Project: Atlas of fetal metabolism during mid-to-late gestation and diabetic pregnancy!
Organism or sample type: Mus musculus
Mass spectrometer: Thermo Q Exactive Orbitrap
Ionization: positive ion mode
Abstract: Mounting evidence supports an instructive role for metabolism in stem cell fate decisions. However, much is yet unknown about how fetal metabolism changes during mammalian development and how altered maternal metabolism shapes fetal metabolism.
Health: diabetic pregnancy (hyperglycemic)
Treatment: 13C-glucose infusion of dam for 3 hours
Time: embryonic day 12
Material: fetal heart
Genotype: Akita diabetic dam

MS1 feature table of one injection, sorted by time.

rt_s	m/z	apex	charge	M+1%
1120	732.8008	3.2e4	-	-
1120	418.8550	3.1e4	-	-
1120	374.8910	3.0e4	-	-
1120	396.8469	2.8e4	-	-
1120	502.8367	2.5e4	-	-
1120	152.9718	2.3e4	-	-
1120	480.8551	2.2e4	-	-
1120	440.8368	2.1e4	-	-
1120	626.8370	2.0e4	-	-
1120	586.8187	1.9e4	-	-
1120	710.8188	1.7e4	-	-
1120	458.8730	1.6e4	-	-
1120	252.8889	1.4e4	-	-
1120	192.9642	1.3e4	-	-
1120	258.9354	9.6e3	-	-
1124	290.9090	5.2e4	-	-
1124	112.9798	4.9e4	-	-
1124	228.9091	4.9e4	-	-
1124	664.7925	3.0e4	-	-
1124	580.8109	2.9e4	-	-
1124	268.9012	2.5e4	-	-
1124	518.8105	1.7e4	-	-
1124	144.9201	1.6e4	-	-
1124	144.9224	1.5e4	-	-
1124	144.8814	1.4e4	-	-
1124	642.8104	1.3e4	-	-
1127	306.8570	6.4e4	-	-
1127	350.8466	6.2e4	-	-
1127	412.8468	4.0e4	-	-
1127	558.8290	3.8e4	-	-
1127	596.7849	3.3e4	-	-
1127	372.8283	2.8e4	-	-
1127	680.7670	2.3e4	-	-
1127	496.8288	1.8e4	-	-
1127	434.8289	1.7e4	-	-
1127	412.8209	1.7e4	-	-
1127	474.8470	1.7e4	-	-
1127	658.7843	1.2e4	-	-
1127	472.7849	1.1e4	-	-
1127	494.7663	1.1e4	-	-
1127	456.8112	1.0e4	-	-
1131	266.8646	1.8e5	-	-
1131	328.8647	9.0e4	-	-
1131	574.8031	3.5e4	-	-
1131	696.7409	2.1e4	-	-
1131	144.9211	1.6e4	-	-
1131	144.9331	1.5e4	-	-
1131	450.8027	1.3e4	-	-
1131	780.7217	1.3e4	-	-
1131	534.7845	1.2e4	-	-
1131	428.7956	1.2e4	-	-
1131	330.8623	1.1e4	-	-
1131	144.9320	1.0e4	-	-
1131	880.6777	9.7e3	-	-
1131	510.7404	9.5e3	-	-
1131	308.8551	9.2e3	-	-
1131	576.8012	8.6e3	-	-
1131	78.9638	7.8e3	-	-
1131	818.6772	7.3e3	-	-
1131	182.9484	6.2e3	-	-
1134	122.9454	1.8e5	-	-
1134	306.8828	6.8e4	-	-
1134	322.8310	5.8e4	-	-
1134	366.8205	5.0e4	-	-
1134	428.8207	4.1e4	-	-
1134	612.7588	3.1e4	-	-
1134	268.8627	2.7e4	-	-
1134	390.8649	2.2e4	-	-
1134	160.9235	2.2e4	-	-
1134	712.7144	2.1e4	-	-
1134	388.8022	2.0e4	-	-
1134	160.9547	2.0e4	-	-
1134	144.9093	1.9e4	-	-
1134	404.7765	1.8e4	-	-
1134	512.8031	1.6e4	-	-
1134	796.6969	1.6e4	-	-
1134	734.6962	1.4e4	-	-
1134	124.9435	1.3e4	-	-
1134	550.7584	1.2e4	-	-
1134	674.7583	1.1e4	-	-
1134	634.7401	1.1e4	-	-
1134	368.8183	1.0e4	-	-
1134	614.7571	1.0e4	-	-
1134	774.7137	9.9e3	-	-
1134	308.8807	9.8e3	-	-
1134	896.6531	9.7e3	-	-
1134	662.7346	9.0e3	-	-
1134	430.8185	8.6e3	-	-
1134	488.7591	8.3e3	-	-
1134	834.6519	7.5e3	-	-
1137	282.8385	2.0e5	-	-
1137	260.8567	1.6e5	-	-
1137	344.8386	9.4e4	-	-
1137	322.8568	8.6e4	-	-
1137	202.8914	7.6e4	-	-
1137	218.8652	6.6e4	-	-
1137	244.8828	6.0e4	-	-
1137	80.9542	5.7e4	-	-
1137	590.7769	4.6e4	-	-
1137	284.8366	4.3e4	-	-
1137	262.8548	3.8e4	-	-
1137	198.9223	3.8e4	-	-
1137	224.9118	3.3e4	-	-
1137	79.9901	3.0e4	-	-
1137	406.8389	3.0e4	-	-
1137	422.8128	2.8e4	-	-
1137	528.7768	2.1e4	-	-
1137	144.9073	2.1e4	-	-
1137	324.8545	2.0e4	-	-
1137	346.8366	1.9e4	-	-
1137	490.8208	1.9e4	-	-
1137	284.8750	1.7e4	-	-
1137	592.7751	1.5e4	-	-
1137	164.8972	1.4e4	-	-
1137	222.9013	1.4e4	-	-
1137	94.9196	1.4e4	-	-
1137	690.7316	1.3e4	-	-
1137	176.8489	1.3e4	-	-
1137	650.7144	1.1e4	-	-
1137	340.8033	1.0e4	-	-
1137	714.7126	9.2e3	-	-
1137	666.6879	8.7e3	-	-
1137	444.7699	8.6e3	-	-
1137	240.8730	8.1e3	-	-
1137	148.0963	8.0e3	-	-
1137	721.7004	7.9e3	-	-
1137	814.6686	7.3e3	-	-
1137	508.7930	7.1e3	-	-
1137	651.7448	6.8e3	-	-
1137	290.2677	5.3e3	-	-
1141	96.9279	1.8e5	-	-
1141	298.8124	1.2e5	-	-
1141	276.8306	8.2e4	-	-
1141	360.8125	7.2e4	-	-
1141	288.0058	6.3e4	-	-
1141	243.9798	6.1e4	-	-
1141	232.8410	5.0e4	-	-
1141	338.8307	4.7e4	-	-
1141	444.7946	4.5e4	-	-
1141	140.9172	4.2e4	-	-
1141	238.8748	3.9e4	-	-
1141	382.7946	3.9e4	-	-
1141	300.8105	3.5e4	-	-
1141	628.7327	3.1e4	1	24
1141	338.8049	3.1e4	-	-
1141	89.0689	2.7e4	-	-
1141	644.7066	2.6e4	-	-
1141	278.8287	2.5e4	-	-
1141	506.7948	2.4e4	-	-
1141	180.8710	2.4e4	-	-
1141	362.8103	1.9e4	-	-
1141	446.7924	1.6e4	-	-
1141	466.7771	1.4e4	-	-
1141	706.7054	1.4e4	-	-
1141	812.6704	1.3e4	-	-
1141	384.7923	1.3e4	-	-
1141	234.8392	1.2e4	-	-
1141	482.7512	1.2e4	-	-
1141	324.8288	1.2e4	-	-
1141	928.6010	9.7e3	-	-
1141	912.6266	9.4e3	-	-
1141	582.7064	9.2e3	-	-
1141	766.6432	9.1e3	-	-
1141	424.8108	8.6e3	-	-
1141	351.1302	7.8e3	-	-
1141	273.0726	7.8e3	-	-
1141	709.7104	7.2e3	-	-
1141	526.7140	6.6e3	-	-
1141	130.9516	6.0e3	-	-
1141	710.7094	5.8e3	-	-
1141	172.1691	5.6e3	-	-
1144	277.0939	5.4e4	-	-
1144	232.0396	4.0e4	-	-
1144	728.6882	2.0e4	1	35
1144	94.9542	1.2e4	-	-
1144	290.0038	1.2e4	-	-
1144	94.9401	1.1e4	-	-
1144	176.9373	1.0e4	-	-
1144	790.6874	9.5e3	-	-
1144	143.9264	9.4e3	-	-
1144	746.6610	9.1e3	-	-
1144	250.1546	8.7e3	-	-
1144	250.0942	8.5e3	-	-
1144	850.6241	7.3e3	-	-
1144	830.6424	7.2e3	-	-
1144	679.7096	6.8e3	-	-
1148	398.7690	2.0e4	-	-
1148	544.7508	1.9e4	-	-
1148	240.8856	1.8e4	-	-
1148	354.7786	1.5e4	-	-
1148	420.7504	1.0e4	-	-
1148	750.6702	1.0e4	-	-
1148	504.7330	7.8e3	-	-
1148	625.7277	6.5e3	-	-
1148	686.6955	6.4e3	-	-
1151	606.7507	3.9e4	-	-
1151	421.1719	1.8e4	-	-
1151	744.6620	1.7e4	-	-
1151	608.7489	1.5e4	-	-
1151	646.7048	1.3e4	-	-
